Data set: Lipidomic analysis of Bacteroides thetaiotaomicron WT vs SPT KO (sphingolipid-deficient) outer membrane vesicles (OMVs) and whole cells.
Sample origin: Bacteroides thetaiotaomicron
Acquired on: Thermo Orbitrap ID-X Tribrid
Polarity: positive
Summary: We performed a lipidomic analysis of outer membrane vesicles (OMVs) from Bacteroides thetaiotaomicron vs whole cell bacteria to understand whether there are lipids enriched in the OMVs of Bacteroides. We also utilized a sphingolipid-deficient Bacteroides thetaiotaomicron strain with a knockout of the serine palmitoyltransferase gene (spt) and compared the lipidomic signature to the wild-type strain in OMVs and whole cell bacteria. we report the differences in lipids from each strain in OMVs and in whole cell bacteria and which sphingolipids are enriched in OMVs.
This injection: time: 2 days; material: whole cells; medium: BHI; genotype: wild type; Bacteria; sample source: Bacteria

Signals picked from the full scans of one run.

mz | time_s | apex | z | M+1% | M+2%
246.206 | 22 | 1.3e5 | - | - | -
290.177 | 22 | 1.5e5 | 2 | 25 | -
224.128 | 25 | 1.6e5 | - | - | -
278.233 | 25 | 1.1e5 | - | - | -
260.222 | 25 | 1.0e5 | - | - | -
222.112 | 25 | 8.8e4 | - | - | -
323.255 | 25 | 8.8e4 | - | - | -
228.171 | 25 | 2.6e5 | - | - | -
347.211 | 26 | 2.7e5 | - | - | -
894.362 | 26 | 2.0e5 | - | - | -
708.080 | 27 | 1.6e5 | - | - | -
264.853 | 27 | 4.9e5 | - | - | -
206.894 | 27 | 3.4e5 | - | - | -
802.411 | 27 | 5.7e5 | - | - | -
562.588 | 27 | 5.7e5 | - | - | -
773.494 | 27 | 5.6e5 | - | - | -
776.526 | 27 | 5.6e5 | - | - | -
960.313 | 27 | 5.5e5 | - | - | -
900.357 | 27 | 5.5e5 | - | - | -
838.405 | 27 | 5.2e5 | - | - | -
794.423 | 27 | 5.1e5 | - | - | -
974.290 | 27 | 4.9e5 | - | - | -
316.776 | 27 | 4.8e5 | - | - | -
494.647 | 27 | 4.7e5 | - | - | -
842.399 | 27 | 4.7e5 | - | - | -
198.862 | 27 | 4.6e5 | - | - | -
456.720 | 27 | 4.5e5 | - | - | -
544.617 | 27 | 4.5e5 | - | - | -
972.293 | 27 | 4.3e5 | - | - | -
376.732 | 27 | 4.3e5 | - | - | -
620.547 | 27 | 4.3e5 | - | - | -
388.712 | 27 | 4.3e5 | - | - | -
797.456 | 27 | 4.2e5 | - | - | -
788.434 | 27 | 4.2e5 | - | - | -
390.709 | 27 | 4.1e5 | - | - | -
954.322 | 27 | 4.1e5 | - | - | -
312.782 | 27 | 4.1e5 | - | - | -
856.375 | 27 | 4.1e5 | - | - | -
896.363 | 27 | 4.1e5 | - | - | -
1016.275 | 27 | 4.0e5 | - | - | -
